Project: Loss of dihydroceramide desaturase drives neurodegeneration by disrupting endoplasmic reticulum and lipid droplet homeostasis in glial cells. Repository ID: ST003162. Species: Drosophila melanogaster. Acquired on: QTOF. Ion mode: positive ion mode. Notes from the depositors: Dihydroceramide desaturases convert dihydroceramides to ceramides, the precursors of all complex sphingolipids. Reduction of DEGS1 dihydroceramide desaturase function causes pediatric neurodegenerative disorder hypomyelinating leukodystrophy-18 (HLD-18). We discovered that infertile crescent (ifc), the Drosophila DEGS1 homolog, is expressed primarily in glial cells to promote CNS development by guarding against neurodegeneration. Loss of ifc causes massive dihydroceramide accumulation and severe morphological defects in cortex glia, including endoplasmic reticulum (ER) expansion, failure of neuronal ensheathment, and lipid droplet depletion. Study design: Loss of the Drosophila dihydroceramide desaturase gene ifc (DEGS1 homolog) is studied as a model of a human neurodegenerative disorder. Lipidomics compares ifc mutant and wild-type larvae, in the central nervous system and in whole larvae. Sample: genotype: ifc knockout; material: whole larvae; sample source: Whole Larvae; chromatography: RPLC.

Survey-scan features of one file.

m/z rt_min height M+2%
468.308 3.20 1.5e4 7
452.322 3.21 1.9e4 5
400.281 3.22 2.3e4 5
429.368 3.22 1.9e4 6
443.348 3.22 1.0e4 -
148.061 3.22 1.0e4 -
356.244 3.23 3.4e5 3
378.226 3.23 1.3e5 3
457.364 3.23 4.0e4 6
84.044 3.23 1.4e4 -
429.333 3.23 9.4e3 6
372.312 3.23 2.5e6 3
394.199 3.23 5.7e4 9
733.461 3.23 5.0e4 10
471.307 3.23 1.3e4 8
313.238 3.24 1.4e4 -
371.327 3.35 2.6e4 -
392.291 3.36 6.0e4 4
300.290 3.40 1.4e4 -
102.177 3.43 1.3e5 -
416.338 3.43 1.2e5 4
380.291 3.44 2.5e4 4
468.309 3.47 1.5e5 4
141.113 3.51 1.9e4 -
494.325 3.52 1.2e5 5
398.327 3.56 9.5e5 4
426.262 3.64 1.8e4 5
344.244 3.70 3.3e5 3
366.226 3.70 8.2e4 4
709.461 3.70 3.0e4 10
382.199 3.70 2.5e4 10
134.045 3.70 1.6e4 -
388.281 3.70 1.2e4 11
288.290 3.72 1.2e4 -
452.277 3.73 1.2e4 7
176.971 3.77 2.4e4 -
494.325 3.80 3.4e5 4
102.177 3.86 1.3e5 -
442.353 3.87 2.7e4 -
332.332 3.87 9.4e3 5
103.955 3.88 1.2e4 -
386.327 3.96 1.6e4 6
358.260 3.97 2.2e5 3
520.340 3.97 6.6e4 6
459.380 3.97 3.9e4 6
737.492 3.97 2.3e4 11
380.241 3.97 1.0e5 3
396.215 3.97 3.7e4 10
402.296 3.97 2.0e4 6
445.364 3.97 1.2e4 6
431.348 3.97 9.1e3 9
84.044 3.98 1.0e4 -
424.343 4.01 1.2e5 4
452.277 4.01 4.3e4 5
520.340 4.28 8.2e4 5
398.327 4.29 1.2e4 -
384.275 4.41 3.9e4 -
406.257 4.42 2.1e4 6
422.230 4.42 9.8e3 12
478.293 4.51 1.7e4 -
302.306 4.60 1.8e4 -
581.309 4.61 1.1e4 -
400.342 4.64 1.3e4 6
496.340 4.80 1.4e4 6
457.401 4.84 2.9e5 5
400.343 4.85 1.2e6 3
399.358 5.05 1.7e4 -
454.293 5.11 8.9e3 5
444.369 5.17 1.0e4 6
496.341 5.23 2.5e5 4
522.356 5.28 6.5e4 6
426.359 5.30 6.1e5 4
476.275 5.51 9.8e3 7
454.294 5.52 1.3e5 4
480.309 5.59 2.4e4 7
522.356 5.67 1.4e5 5
386.290 5.94 1.0e4 -
439.390 5.96 3.1e4 5
480.309 5.98 6.1e4 4
543.343 6.05 1.7e4 -
502.317 6.06 1.8e5 5
586.411 6.06 8.3e4 8
485.290 6.06 7.8e4 6
572.395 6.06 4.9e4 8
558.379 6.06 2.3e4 8
507.272 6.06 1.6e4 6
544.358 6.06 1.1e4 -
529.327 6.06 3.4e4 7
523.246 6.06 1.8e4 13
428.374 7.04 2.1e5 5
511.318 7.21 1.5e4 9
489.336 7.22 8.9e3 12
239.225 7.31 8.9e3 -
524.371 7.55 1.0e4 -
738.426 7.63 3.9e4 9
659.287 7.63 9.4e3 11
654.332 7.63 6.6e4 9
637.305 7.63 2.1e4 8
724.410 7.63 1.4e4 12
681.343 7.63 1.0e4 10
239.225 8.11 8.5e3 -
353.267 8.60 1.0e4 -
239.225 8.94 8.6e3 -
456.405 9.39 6.5e4 6
1598.554 10.41 1.4e4 -
85.101 11.02 1.1e4 -
739.606 11.04 9.7e3 -
747.593 11.04 5.4e4 11
741.639 11.04 1.2e4 -
746.595 11.04 1.1e4 -
742.637 11.05 5.7e4 11
381.298 11.05 3.5e4 4
376.342 11.05 2.3e4 6
359.316 11.05 2.1e4 5
763.567 11.05 9.0e3 -
648.460 11.55 9.2e3 11
484.436 11.62 1.2e4 -
674.475 12.08 1.8e4 13
674.475 12.34 2.2e4 12
722.431 12.42 7.3e4 10
643.292 12.42 1.4e4 8
708.415 12.43 3.0e4 9
638.337 12.43 1.7e4 10
621.310 12.43 1.1e4 10
650.476 12.68 7.4e4 7
848.528 12.89 1.0e4 14
338.342 12.91 1.1e5 3
676.492 12.97 1.1e5 8
803.468 13.29 9.8e3 17
521.456 13.30 2.4e4 8
698.473 13.38 2.2e4 11
724.489 13.38 1.5e4 12
676.492 13.39 2.1e5 8
702.508 13.39 1.4e5 9
664.491 13.53 2.0e4 10
824.528 13.55 3.4e4 13
829.483 13.55 3.0e4 14
547.472 13.56 6.1e4 7
807.502 13.56 2.7e4 14
634.444 13.60 9.7e3 -
702.508 13.63 3.2e5 10
724.489 13.63 4.5e4 11
690.507 13.78 3.9e4 10
634.444 13.87 1.3e4 10
728.523 13.87 1.0e5 11
750.504 13.88 1.3e4 15
833.517 13.90 2.7e4 13
503.371 13.90 2.0e4 8
519.345 13.90 1.1e4 -
850.544 13.91 4.5e4 13
573.488 13.91 4.2e4 10
855.499 13.91 2.9e4 14
547.472 14.00 8.7e3 11
758.497 14.07 8.9e3 11
776.520 14.11 2.1e4 14
754.539 14.11 2.0e5 10
503.371 14.12 1.7e4 9
519.345 14.13 1.1e4 15
716.523 14.14 2.4e4 12
573.488 14.16 9.9e3 12
850.544 14.16 8.8e3 -
690.507 14.18 9.1e3 -
102.177 14.21 2.5e5 -
678.508 14.31 1.7e5 8
686.475 14.31 1.6e4 -
700.489 14.32 2.3e4 -
762.528 14.32 9.2e3 -
876.560 14.36 3.1e4 14
599.503 14.36 2.3e4 11
881.515 14.36 2.0e4 15
859.533 14.36 1.6e4 15
529.386 14.40 1.1e4 -
545.360 14.40 8.6e3 13
130.109 14.44 4.5e4 -
780.554 14.45 7.2e4 12
802.535 14.48 1.1e4 15
495.345 14.48 8.7e3 14
479.371 14.49 2.9e4 5
763.578 14.50 8.6e3 -
474.415 14.51 1.2e4 6
784.509 14.53 1.5e4 15
726.506 14.54 5.7e5 9
742.479 14.54 8.5e4 -
712.492 14.55 6.3e4 11
715.513 14.55 1.6e4 -
704.524 14.55 6.6e6 9
1408.038 14.55 5.0e4 33
1078.263 14.55 2.0e4 -
744.482 14.55 1.4e4 -
1430.019 14.56 2.6e4 38
727.007 14.57 3.0e4 -
743.482 14.58 3.4e4 -
794.492 14.59 3.1e4 11
784.464 14.59 8.9e3 44
811.481 14.60 1.2e4 -
762.575 14.61 1.8e4 -
862.479 14.61 9.4e3 13
130.109 14.66 3.9e4 -
837.496 14.71 1.1e4 15
820.507 14.72 3.0e4 12
